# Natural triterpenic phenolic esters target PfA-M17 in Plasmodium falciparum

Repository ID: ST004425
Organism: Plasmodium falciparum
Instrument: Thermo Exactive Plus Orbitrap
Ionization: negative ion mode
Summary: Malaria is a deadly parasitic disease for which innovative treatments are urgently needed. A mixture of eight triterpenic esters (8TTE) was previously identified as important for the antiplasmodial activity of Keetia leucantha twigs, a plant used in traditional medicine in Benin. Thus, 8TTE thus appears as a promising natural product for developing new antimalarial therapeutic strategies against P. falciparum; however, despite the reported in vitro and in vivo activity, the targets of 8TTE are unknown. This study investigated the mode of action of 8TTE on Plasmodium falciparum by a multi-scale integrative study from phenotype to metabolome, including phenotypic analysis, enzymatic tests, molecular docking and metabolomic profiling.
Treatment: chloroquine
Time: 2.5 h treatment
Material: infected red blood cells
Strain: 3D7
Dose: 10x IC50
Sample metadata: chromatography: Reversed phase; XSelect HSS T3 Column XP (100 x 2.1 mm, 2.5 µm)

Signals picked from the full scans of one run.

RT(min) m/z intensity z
19.04 341.195 2.3e6 1
19.04 453.368 9.6e5 1
19.04 273.170 6.7e5 -
19.04 566.451 5.1e5 -
19.04 401.327 4.0e5 -
19.05 308.186 7.4e5 -
19.05 375.277 6.7e5 -
19.05 652.597 6.2e5 1
19.05 594.482 4.5e5 -
19.05 279.170 4.4e5 -
19.05 303.191 4.2e5 -
19.05 593.487 4.0e5 -
19.06 294.170 2.5e6 1
19.06 541.456 1.7e6 1
19.06 455.311 9.8e5 1
19.06 483.342 9.4e5 1
19.06 607.503 7.6e5 -
19.06 549.389 6.7e5 -
19.06 481.399 6.0e5 -
19.06 379.295 5.9e5 -
19.06 513.425 4.8e5 -
19.06 437.300 3.9e5 -
19.06 345.274 3.8e5 -
19.07 312.216 3.0e6 -
19.07 541.347 1.0e6 1
19.07 310.165 8.3e5 -
19.07 427.352 7.1e5 -
19.07 289.164 5.9e5 -
19.07 522.352 4.8e5 -
19.07 371.261 4.3e5 -
19.07 309.254 4.0e5 -
19.07 251.212 3.9e5 -
19.07 264.136 3.6e5 -
19.08 382.258 1.2e6 -
19.08 608.388 1.1e6 1
19.08 457.326 9.8e5 -
19.08 275.185 9.2e5 -
19.08 436.305 8.6e5 -
19.08 521.357 8.3e5 -
19.08 535.373 5.7e5 -
